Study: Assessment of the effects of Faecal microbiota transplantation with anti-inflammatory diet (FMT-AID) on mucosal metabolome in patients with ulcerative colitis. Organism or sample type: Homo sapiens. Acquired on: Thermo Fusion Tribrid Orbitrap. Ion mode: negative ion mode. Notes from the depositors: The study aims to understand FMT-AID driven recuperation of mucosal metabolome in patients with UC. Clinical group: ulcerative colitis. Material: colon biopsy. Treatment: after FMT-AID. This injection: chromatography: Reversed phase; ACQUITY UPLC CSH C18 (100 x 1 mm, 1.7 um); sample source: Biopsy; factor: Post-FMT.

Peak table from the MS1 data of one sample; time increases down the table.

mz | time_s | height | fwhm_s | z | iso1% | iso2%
270.8623 | 720 | 1.5e4 | 37 | - | - | -
244.9856 | 720 | 1.4e4 | 35 | - | - | -
237.9245 | 720 | 1.3e4 | 12 | - | - | -
191.9188 | 722 | 5.1e4 | 23 | - | - | -
243.0335 | 722 | 3.5e4 | 36 | - | - | -
181.9174 | 722 | 3.1e4 | 56 | - | - | -
188.9028 | 722 | 2.5e4 | 49 | - | - | -
440.8899 | 722 | 2.1e4 | 38 | - | - | -
552.3321 | 722 | 1.9e4 | 27 | - | - | -
327.9216 | 722 | 1.6e4 | 42 | - | - | -
250.8878 | 722 | 1.4e4 | 52 | - | - | -
158.8923 | 722 | 1.3e4 | 42 | - | - | -
266.9195 | 722 | 1.3e4 | 23 | - | - | -
114.9341 | 724 | 2.1e5 | 96 | - | - | -
117.9190 | 724 | 2.0e5 | 103 | - | - | -
115.9227 | 724 | 5.7e4 | 31 | - | - | -
117.9248 | 724 | 5.6e4 | 42 | - | - | -
208.9216 | 724 | 5.2e4 | 26 | - | - | -
117.9360 | 724 | 4.3e4 | 38 | - | - | -
189.9315 | 724 | 3.6e4 | 78 | - | - | -
259.9340 | 724 | 3.2e4 | 49 | - | - | -
132.9001 | 724 | 3.1e4 | 64 | - | - | -
192.9934 | 724 | 2.9e4 | 32 | - | - | -
243.8996 | 724 | 2.4e4 | 10 | - | - | -
100.9353 | 724 | 2.2e4 | 16 | - | - | -
230.8696 | 724 | 2.1e4 | 18 | - | - | -
249.8436 | 724 | 1.3e4 | 16 | - | - | -
229.8926 | 724 | 1.2e4 | 16 | - | - | -
169.0142 | 724 | 1.2e4 | 26 | - | - | -
215.9218 | 725 | 1.6e5 | 25 | - | - | -
129.9363 | 725 | 1.3e5 | 76 | 1 | 11 | -
145.9235 | 725 | 7.4e4 | 51 | - | - | -
200.8589 | 725 | 6.2e4 | 17 | - | - | -
185.9112 | 725 | 5.7e4 | 26 | - | - | -
216.8539 | 725 | 4.0e4 | 56 | - | - | -
131.9155 | 725 | 3.7e4 | 47 | - | - | -
100.9261 | 725 | 3.5e4 | 44 | - | - | -
142.9289 | 725 | 3.1e4 | 45 | - | - | -
396.8918 | 725 | 2.8e4 | 55 | - | - | -
284.8781 | 725 | 2.1e4 | 19 | - | - | -
318.8755 | 725 | 1.9e4 | 52 | - | - | -
98.9490 | 725 | 1.8e4 | 30 | - | - | -
217.9011 | 725 | 1.7e4 | 23 | - | - | -
189.8613 | 725 | 1.6e4 | 12 | - | - | -
152.9784 | 725 | 1.4e4 | 25 | - | - | -
138.8899 | 725 | 1.3e4 | 59 | - | - | -
395.9092 | 725 | 1.3e4 | 18 | - | - | -
219.8329 | 725 | 1.2e4 | 10 | - | - | -
293.7831 | 725 | 1.2e4 | 7 | - | - | -
201.8591 | 725 | 1.2e4 | 11 | - | - | -
136.8916 | 727 | 2.2e5 | 71 | - | - | -
173.9261 | 727 | 1.4e5 | 76 | - | - | -
378.9191 | 727 | 6.9e4 | 57 | - | - | -
101.9412 | 727 | 6.2e4 | 83 | - | - | -
300.9026 | 727 | 4.5e4 | 61 | - | - | -
446.9067 | 727 | 2.9e4 | 52 | - | - | -
368.8902 | 727 | 2.8e4 | 52 | - | - | -
137.8917 | 727 | 2.4e4 | 69 | - | - | -
161.9135 | 727 | 2.4e4 | 52 | - | - | -
242.9760 | 727 | 1.9e4 | 32 | - | - | -
83.9307 | 727 | 1.8e4 | 56 | - | - | -
216.9220 | 727 | 1.7e4 | 21 | - | - | -
306.0771 | 727 | 1.6e4 | 45 | - | - | -
194.0458 | 727 | 1.6e4 | 37 | - | - | -
97.9313 | 727 | 1.5e4 | 49 | - | - | -
134.8968 | 727 | 1.2e4 | 35 | - | - | -
129.9757 | 729 | 2.3e5 | 59 | - | - | -
248.9607 | 729 | 2.0e5 | 79 | - | - | -
506.1973 | 729 | 7.8e4 | 23 | 1 | 28 | -
135.8946 | 729 | 7.2e4 | 73 | - | - | -
232.9148 | 729 | 6.5e4 | 74 | - | - | -
199.8511 | 729 | 3.9e4 | 23 | - | - | -
384.9360 | 729 | 3.2e4 | 56 | - | - | -
197.9632 | 729 | 3.1e4 | 31 | - | - | -
437.2413 | 729 | 2.7e4 | 19 | - | - | -
268.8687 | 729 | 2.0e4 | 62 | - | - | -
374.2453 | 729 | 1.6e4 | 32 | - | - | -
257.9192 | 729 | 1.5e4 | 57 | - | - | -
410.2221 | 729 | 1.5e4 | 12 | - | - | -
400.9097 | 729 | 1.3e4 | 23 | - | - | -
94.9806 | 729 | 1.2e4 | 16 | - | - | -
508.8772 | 729 | 1.1e4 | 26 | - | - | -
180.9730 | 731 | 1.2e5 | 98 | - | - | -
420.2512 | 731 | 8.4e4 | 37 | 1 | 25 | -
201.9061 | 731 | 4.0e4 | 66 | - | - | -
150.9827 | 731 | 1.8e4 | 42 | - | - | -
136.9322 | 731 | 1.6e4 | 76 | - | - | -
270.9710 | 731 | 1.5e4 | 25 | - | - | -
386.8630 | 731 | 1.4e4 | 28 | - | - | -
252.9036 | 731 | 1.2e4 | 32 | - | - | -
316.9483 | 732 | 8.9e4 | 78 | - | - | -
194.9058 | 732 | 5.7e4 | 44 | - | - | -
246.8867 | 732 | 4.1e4 | 81 | - | - | -
177.9030 | 732 | 2.7e4 | 39 | - | - | -
213.8799 | 732 | 2.5e4 | 40 | - | - | -
228.9603 | 732 | 2.1e4 | 40 | - | - | -
362.9414 | 732 | 1.7e4 | 64 | - | - | -
333.9385 | 732 | 1.5e4 | 42 | - | - | -
211.8827 | 732 | 1.3e4 | 11 | - | - | -
256.8467 | 732 | 1.3e4 | 80 | - | - | -
370.8871 | 732 | 1.1e4 | 12 | - | - | -
306.9195 | 734 | 4.9e4 | 67 | - | - | -
240.9289 | 734 | 2.1e4 | 83 | - | - | -
145.9416 | 734 | 1.7e4 | 90 | - | - | -
374.9070 | 734 | 1.6e4 | 69 | - | - | -
332.9224 | 734 | 1.6e4 | 45 | - | - | -
265.9510 | 734 | 1.5e4 | 25 | - | - | -
172.9579 | 734 | 1.4e4 | 45 | - | - | -
140.9860 | 736 | 1.1e5 | 59 | - | - | -
166.9242 | 736 | 9.2e4 | 90 | - | - | -
171.8317 | 736 | 2.3e4 | 23 | - | - | -
234.9119 | 736 | 2.1e4 | 79 | - | - | -
452.9235 | 736 | 1.7e4 | 64 | - | - | -
436.8776 | 736 | 1.4e4 | 35 | - | - | -
179.0349 | 736 | 1.1e4 | 18 | - | - | -
253.9189 | 738 | 2.8e4 | 45 | - | - | -
241.0120 | 738 | 2.2e4 | 73 | - | - | -
243.8900 | 738 | 2.1e4 | 64 | - | - | -
222.9478 | 738 | 1.9e4 | 69 | - | - | -
322.1149 | 738 | 1.8e4 | 126 | - | - | -
125.0243 | 738 | 1.3e4 | 42 | - | - | -
207.9675 | 739 | 3.5e4 | 42 | - | - | -
514.8941 | 739 | 1.7e4 | 47 | - | - | -
114.9899 | 739 | 1.6e4 | 107 | - | - | -
122.9755 | 739 | 1.2e4 | 42 | - | - | -
193.0353 | 739 | 1.2e4 | 32 | - | - | -
462.8799 | 739 | 1.1e4 | 26 | - | - | -
226.9963 | 741 | 4.1e4 | 62 | - | - | -
299.9195 | 741 | 2.6e4 | 81 | - | - | -
170.9441 | 741 | 2.1e4 | 83 | - | - | -
112.9877 | 741 | 1.8e4 | 26 | - | - | -
342.0599 | 741 | 1.4e4 | 40 | - | - | -
168.9907 | 741 | 1.3e4 | 60 | - | - | -
290.8738 | 741 | 1.2e4 | 49 | - | - | -
159.1025 | 741 | 1.2e4 | 12 | - | - | -
163.9776 | 741 | 1.2e4 | 23 | - | - | -
141.0556 | 741 | 1.2e4 | 35 | - | - | -
442.8945 | 741 | 1.1e4 | 21 | - | - | -
178.9777 | 743 | 7.5e4 | 69 | - | - | -
118.9325 | 743 | 2.7e4 | 17 | - | - | -
131.9514 | 743 | 2.4e4 | 57 | - | - | -
147.0297 | 743 | 1.1e4 | 10 | - | - | -
136.9644 | 745 | 6.2e4 | 62 | - | - | -
115.9231 | 745 | 2.9e4 | 36 | - | - | -
142.9961 | 745 | 1.7e4 | 14 | - | - | -
264.9347 | 745 | 1.5e4 | 69 | - | - | -
357.9221 | 745 | 1.3e4 | 43 | - | - | -
384.8630 | 745 | 1.2e4 | 43 | - | - | -
143.9348 | 745 | 1.2e4 | 14 | - | - | -
257.0070 | 746 | 3.7e4 | 59 | - | - | -
226.8014 | 746 | 2.1e4 | 42 | - | - | -
149.0468 | 746 | 1.5e4 | 49 | - | - | -
339.8781 | 746 | 1.1e4 | 30 | - | - | -
225.9238 | 746 | 1.1e4 | 26 | - | - | -
351.9055 | 746 | 1.0e4 | 16 | - | - | -
185.1182 | 746 | 1.0e4 | 23 | - | - | -
308.9165 | 748 | 1.5e4 | 55 | - | - | -
254.9914 | 748 | 1.2e4 | 30 | - | - | -
119.9468 | 750 | 1.6e5 | 71 | - | - | -
136.8630 | 750 | 1.1e5 | 30 | - | - | -
238.9318 | 750 | 6.3e4 | 78 | - | - | -
138.9800 | 750 | 5.6e4 | 55 | - | - | -
148.9496 | 750 | 4.9e4 | 85 | - | - | -
224.8035 | 750 | 3.9e4 | 39 | - | - | -
166.9749 | 750 | 2.4e4 | 69 | - | - | -
346.0562 | 750 | 2.3e4 | 44 | - | - | -
296.8906 | 750 | 1.8e4 | 69 | - | - | -
298.8876 | 750 | 1.2e4 | 34 | - | - | -
289.8954 | 750 | 1.1e4 | 19 | - | - | -
112.0040 | 750 | 1.1e4 | 45 | - | - | -
177.9569 | 752 | 8.3e4 | 60 | - | - | -
121.9439 | 752 | 5.1e4 | 69 | - | - | -
116.9306 | 752 | 3.4e4 | 48 | - | - | -
256.9553 | 752 | 2.6e4 | 73 | - | - | -
164.8974 | 752 | 2.0e4 | 39 | - | - | -
271.9296 | 752 | 1.9e4 | 60 | - | - | -
150.9466 | 752 | 1.8e4 | 78 | - | - | -
324.5295 | 752 | 1.8e4 | 60 | - | - | -
136.8943 | 752 | 1.6e4 | 46 | - | - | -
118.8995 | 752 | 1.4e4 | 50 | - | - | -
138.9067 | 752 | 1.2e4 | 60 | - | - | -
130.9571 | 752 | 1.2e4 | 39 | - | - | -
162.8422 | 752 | 1.0e4 | 34 | - | - | -
152.9254 | 752 | 1.0e4 | 12 | - | - | -
119.9074 | 753 | 1.6e5 | 78 | - | - | -
233.8612 | 753 | 7.5e4 | 54 | - | - | -
174.8871 | 753 | 5.9e4 | 74 | - | - | -
235.8582 | 753 | 4.5e4 | 61 | - | - | -
279.8668 | 753 | 4.5e4 | 54 | - | - | -
438.5671 | 753 | 3.1e4 | 43 | - | - | -
281.8638 | 753 | 3.0e4 | 62 | - | - | -
329.8494 | 753 | 2.6e4 | 47 | - | - | -
150.8894 | 753 | 2.6e4 | 54 | - | - | -
289.9344 | 753 | 2.0e4 | 45 | - | - | -
138.8600 | 753 | 1.9e4 | 62 | - | - | -
205.8833 | 753 | 1.7e4 | 53 | - | - | -
458.0782 | 753 | 1.6e4 | 41 | - | - | -
228.9029 | 753 | 1.5e4 | 69 | - | - | -
112.9877 | 753 | 1.4e4 | 14 | - | - | -
232.9319 | 753 | 1.2e4 | 52 | - | - | -
